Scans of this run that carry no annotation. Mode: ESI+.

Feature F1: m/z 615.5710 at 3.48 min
Mass	79.0551	85.9941	99.0771	230.1882	265.1710	280.2641	284.2900	336.3330	376.2503	376.2715	377.2517	461.2773	519.7906	615.5781
abundance	4	2	4	3	3	2	3	3	2	3	3	2	2	100

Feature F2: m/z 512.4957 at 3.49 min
Mass	66.8876	253.2063	256.2634	283.2727	311.2898	312.3212	377.3110	469.5046	482.7468	509.7876	512.5012
abundance	1	3	6	3	1	1	2	1	1	1	100

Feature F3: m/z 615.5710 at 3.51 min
Mass	71.0828	177.1271	229.2187	251.1702	289.1549	497.0105	540.3320	613.6733	613.7931	615.5778
abundance	1	1	1	1	1	1	1	1	1	100

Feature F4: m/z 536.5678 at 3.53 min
Mass	73.0461	87.0410	117.0879	226.9535	255.2502	282.2759	284.2915	285.2857	312.3250	377.3101	447.3550	469.1514	521.1230	536.5739
abundance	1	2	1	1	1	1	1	2	1	1	1	1	1	100

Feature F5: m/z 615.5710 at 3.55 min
Mass	57.0347	233.1688	376.2503	404.2318	504.4867	607.4501	612.4601	615.5794
abundance	4	1	1	2	2	1	1	100

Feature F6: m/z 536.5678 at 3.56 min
Mass	256.2731	271.2838	281.2968	282.2751	284.2939	299.3054	340.3665	463.3517	509.4704	534.8371	536.5749
abundance	1	1	2	4	2	2	1	1	1	1	100

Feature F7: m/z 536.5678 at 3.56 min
Mass	57.0695	73.0259	81.0320	91.0538	189.1470	256.2702	282.2851	283.2762	284.3009	297.1284	299.3049	300.3092	309.0970	536.5746
abundance	4	4	2	1	3	1	5	1	2	1	2	2	2	100

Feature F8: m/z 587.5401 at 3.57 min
Mass	58.0738	131.0646	177.1057	255.2302	306.2776	335.2903	419.2572	474.3124	475.3208	530.3730	531.3767	532.3771	573.3795	587.5479
abundance	3	3	2	2	2	2	2	2	4	2	13	3	2	100

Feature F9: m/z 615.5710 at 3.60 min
Mass	71.0831	156.1768	278.2129	331.1814	358.3153	440.9426	615.5792
abundance	3	2	1	1	1	1	100

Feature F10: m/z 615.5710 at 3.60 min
Mass	83.0854	129.9862	201.1350	238.2425	281.0466	308.3049	331.1857	332.2001	352.3281	376.2677	377.2643	411.1286	503.4088	615.5783
abundance	5	3	3	3	2	5	2	2	3	2	3	2	3	100

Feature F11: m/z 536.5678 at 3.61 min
Mass	81.0698	109.0991	133.0866	224.0828	226.9528	265.9626	281.2970	282.2773	297.0788	299.3151	343.9903	425.3273	521.4790	536.5726
abundance	2	1	5	1	3	4	3	1	2	2	2	2	2	100

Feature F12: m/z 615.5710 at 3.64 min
Mass	177.1136	240.1029	278.2127	359.3033	359.7484	394.3561	459.3404	601.5287	612.0826	613.9379	615.5772
abundance	1	1	1	1	4	1	1	1	1	1	100

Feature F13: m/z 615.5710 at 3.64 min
Mass	73.0460	155.0997	203.1266	278.2011	282.2426	289.1625	309.2811	328.2742	373.1041	377.2568	391.3171	520.3737	549.2623	615.5759
abundance	1	2	2	1	1	1	1	1	1	1	1	1	1	100

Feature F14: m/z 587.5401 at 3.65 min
Mass	109.0965	221.1611	254.2464	302.6883	430.3127	431.2141	495.4547	554.5179	555.1188	587.5460
abundance	2	1	1	3	1	1	1	1	2	100

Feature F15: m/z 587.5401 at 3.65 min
Mass	59.0602	131.1667	133.0865	177.1088	283.0406	288.1888	291.2288	301.2806	316.2563	380.2649	532.3837	544.2576	584.9939	587.5471
abundance	1	1	2	2	2	2	2	2	1	1	1	1	1	100

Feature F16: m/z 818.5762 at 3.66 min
Mass	57.0684	233.1778	289.1669	306.8697	337.2518	352.8879	391.2845	772.6017	802.8420	804.6050	810.6196	811.5743	813.1411	818.5879
abundance	6	6	23	4	14	6	4	5	9	7	6	8	4	100

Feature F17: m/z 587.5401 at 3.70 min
Mass	162.9933	250.1832	251.1795	367.0646	445.3827	475.7566	506.5219	507.5293	573.3958	584.0423	584.2852	585.5564	587.5475
abundance	3	1	2	1	1	1	1	2	1	1	1	1	100

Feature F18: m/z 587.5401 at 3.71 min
Mass	71.0847	72.0834	85.0988	102.0920	128.0679	187.1366	191.0978	197.1145	213.1636	308.2604	348.0078	506.5308	507.5290	587.5458
abundance	4	4	5	11	4	9	5	6	7	7	4	10	5	100

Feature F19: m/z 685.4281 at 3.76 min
Mass	685.4370	685.5966	685.6520	685.6877
abundance	100	1	1	1

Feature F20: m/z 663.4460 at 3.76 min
Mass	57.0697	251.0410	307.1088	327.0765	383.1432	439.2036	440.2028	441.2107	495.2673	496.2679	497.2710	551.3284	552.3297
abundance	21	3	2	7	9	51	14	3	100	39	8	10	11

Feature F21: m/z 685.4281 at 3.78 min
Mass	685.4377	685.6458
abundance	100	1

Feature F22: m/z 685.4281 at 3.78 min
Mass	685.4379
abundance	100

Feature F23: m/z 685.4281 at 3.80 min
Mass	685.4387	685.9258
abundance	100	1

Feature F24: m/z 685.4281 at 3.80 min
Mass	685.4385
abundance	100

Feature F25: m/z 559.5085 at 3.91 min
Mass	88.0764	143.0845	253.1866	285.2246	559.5146
abundance	1	1	1	1	100

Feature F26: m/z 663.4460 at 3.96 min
Mass	57.0713	243.2005	256.9618	281.0480	383.1366	384.1435	439.2005	440.1999	495.2645	496.2702	497.2699	551.3175	551.3353	552.3380
abundance	13	4	4	4	15	9	48	18	100	20	5	16	12	11

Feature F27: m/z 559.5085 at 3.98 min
Mass	105.9316	141.0988	228.2627	298.8668	557.9532	559.5168
abundance	2	4	3	1	1	100

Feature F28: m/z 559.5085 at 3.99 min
Mass	60.0424	135.0836	137.1297	139.1452	198.1442	281.2843	345.2073
abundance	100	96	72	74	57	80	93

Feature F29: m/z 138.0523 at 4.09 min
Mass	72.9364	81.9371	82.9383	92.0481	96.0780	96.9219	109.9421	112.8734	136.0377	138.0540
abundance	14	100	8	3	12	5	6	3	2	71

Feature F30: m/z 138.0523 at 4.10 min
Mass	55.9337	57.9337	67.0518	72.9371	78.0336	79.0415	81.9374	91.0457	92.0491	94.0635	95.0721	96.9204	120.0406	138.0545
abundance	28	3	4	7	4	3	100	3	14	14	3	5	3	20

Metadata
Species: Antarctic bacteria
MS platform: Agilent QTOF
Sample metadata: treatment: sodium nitroprusside (SNP)
Project: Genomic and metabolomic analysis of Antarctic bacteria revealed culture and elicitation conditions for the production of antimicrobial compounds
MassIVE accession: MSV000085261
